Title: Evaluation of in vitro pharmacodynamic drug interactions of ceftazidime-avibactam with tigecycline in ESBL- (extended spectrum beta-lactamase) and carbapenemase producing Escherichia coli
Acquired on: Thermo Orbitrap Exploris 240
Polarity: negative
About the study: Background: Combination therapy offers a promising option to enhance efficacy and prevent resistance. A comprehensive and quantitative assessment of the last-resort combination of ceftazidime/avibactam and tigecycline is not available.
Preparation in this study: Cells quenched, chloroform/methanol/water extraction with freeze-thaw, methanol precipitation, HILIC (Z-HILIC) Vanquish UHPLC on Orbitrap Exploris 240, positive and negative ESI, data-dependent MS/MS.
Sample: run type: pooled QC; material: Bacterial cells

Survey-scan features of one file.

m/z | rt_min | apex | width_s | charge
375.2028 | 0.78 | 2.9e5 | 6 | -
183.1028 | 0.78 | 2.8e5 | 9 | -
331.2128 | 0.78 | 2.5e5 | 7 | -
315.2543 | 0.78 | 2.3e5 | 11 | -
331.2489 | 0.78 | 2.2e5 | 6 | -
275.2228 | 0.79 | 4.9e5 | 7 | -
652.4366 | 0.79 | 4.4e5 | 3 | -
349.2054 | 0.79 | 3.6e5 | 6 | -
762.5362 | 0.80 | 1.2e6 | 6 | -
323.1689 | 0.80 | 8.3e5 | 4 | -
309.1530 | 0.80 | 6.2e5 | 4 | -
233.0820 | 0.80 | 6.1e5 | 4 | -
311.2593 | 0.80 | 4.5e5 | 6 | -
313.2751 | 0.80 | 4.1e5 | 5 | -
421.2450 | 0.80 | 2.9e5 | 5 | -
347.2080 | 0.80 | 2.7e5 | 7 | -
249.1860 | 0.80 | 2.5e5 | 6 | -
341.2700 | 0.80 | 2.4e5 | 6 | -
79.9560 | 0.80 | 2.2e5 | 5 | -
759.5174 | 0.81 | 1.6e6 | 6 | 1
223.7984 | 0.81 | 1.4e6 | 7 | -
211.1705 | 0.81 | 1.1e6 | 5 | 1
295.2279 | 0.81 | 7.4e5 | 6 | -
283.2281 | 0.81 | 6.2e5 | 4 | -
283.1552 | 0.81 | 5.3e5 | 6 | -
251.2018 | 0.81 | 4.8e5 | 5 | -
169.0871 | 0.81 | 4.6e5 | 8 | -
149.0609 | 0.81 | 4.4e5 | 4 | -
321.1744 | 0.81 | 3.8e5 | 3 | -
283.1373 | 0.81 | 3.7e5 | 2 | -
255.1604 | 0.81 | 3.7e5 | 4 | -
283.1106 | 0.81 | 3.5e5 | 3 | -
339.1639 | 0.81 | 3.3e5 | 3 | -
179.1079 | 0.81 | 3.3e5 | 6 | -
327.2906 | 0.81 | 3.1e5 | 4 | -
223.1705 | 0.81 | 3.0e5 | 3 | -
287.1502 | 0.81 | 2.2e5 | 5 | -
327.2543 | 0.81 | 2.1e5 | 8 | -
705.4706 | 0.82 | 1.2e6 | 4 | 1
221.8007 | 0.82 | 1.2e6 | 9 | -
722.5062 | 0.82 | 7.9e5 | 5 | 1
731.4861 | 0.82 | 7.8e5 | 6 | 1
120.9013 | 0.82 | 7.0e5 | 8 | -
707.4865 | 0.82 | 6.3e5 | 4 | -
295.1374 | 0.82 | 6.3e5 | 3 | -
83.0584 | 0.82 | 5.8e5 | 5 | -
305.1796 | 0.82 | 4.3e5 | 4 | -
355.1956 | 0.82 | 4.1e5 | 3 | -
789.5284 | 0.82 | 3.2e5 | 9 | 1
771.5178 | 0.82 | 3.0e5 | 7 | -
305.2336 | 0.82 | 2.3e5 | 2 | -
663.4242 | 0.82 | 2.1e5 | 4 | -
331.1762 | 0.82 | 1.8e5 | 5 | -
301.1292 | 0.82 | 1.7e5 | 4 | -
361.2239 | 0.82 | 1.6e5 | 4 | -
761.5332 | 0.83 | 2.1e6 | 7 | -
255.1968 | 0.83 | 2.0e6 | 4 | 1
299.2592 | 0.83 | 1.8e6 | 4 | 1
665.4396 | 0.83 | 8.7e5 | 5 | 1
79.9438 | 0.83 | 8.6e5 | 4 | -
787.5490 | 0.83 | 4.7e5 | 6 | -
297.1707 | 0.83 | 4.7e5 | 6 | -
325.1479 | 0.83 | 4.7e5 | 2 | -
253.1811 | 0.83 | 4.1e5 | 4 | -
761.4978 | 0.83 | 3.9e5 | 5 | -
313.2386 | 0.83 | 3.5e5 | 7 | -
251.1290 | 0.83 | 3.2e5 | 6 | -
261.1497 | 0.83 | 3.0e5 | 4 | -
207.1391 | 0.83 | 2.8e5 | 2 | -
80.0553 | 0.83 | 2.7e5 | 4 | -
82.8345 | 0.83 | 2.6e5 | 4 | -
317.1971 | 0.83 | 2.4e5 | 7 | -
391.1980 | 0.83 | 2.4e5 | 5 | -
271.1918 | 0.83 | 2.3e5 | 7 | -
83.1699 | 0.83 | 2.1e5 | 6 | -
385.2241 | 0.83 | 1.6e5 | 3 | -
271.2280 | 0.84 | 1.6e6 | 4 | 1
305.1607 | 0.84 | 8.0e5 | 4 | -
763.5119 | 0.84 | 6.7e5 | 6 | 1
257.1395 | 0.84 | 6.0e5 | 4 | -
379.1979 | 0.84 | 5.2e5 | 4 | -
735.4819 | 0.84 | 5.1e5 | 4 | 1
287.1865 | 0.84 | 4.7e5 | 3 | -
267.1966 | 0.84 | 3.9e5 | 4 | -
223.1340 | 0.84 | 3.7e5 | 7 | -
321.1918 | 0.84 | 3.7e5 | 3 | -
247.1916 | 0.84 | 3.6e5 | 4 | -
285.2435 | 0.84 | 3.4e5 | 4 | -
289.1657 | 0.84 | 3.3e5 | 4 | -
271.1553 | 0.84 | 2.6e5 | 7 | -
379.2344 | 0.84 | 2.3e5 | 5 | -
245.1395 | 0.84 | 2.3e5 | 5 | -
257.1760 | 0.84 | 2.1e5 | 6 | -
273.1345 | 0.84 | 2.1e5 | 5 | -
359.1715 | 0.84 | 1.8e5 | 5 | -
217.1083 | 0.84 | 1.6e5 | 4 | -
91.0302 | 0.84 | 1.3e5 | 5 | -
155.0715 | 0.85 | 1.9e6 | 4 | -
113.0609 | 0.85 | 1.4e6 | 4 | -
195.1392 | 0.85 | 1.4e6 | 4 | -
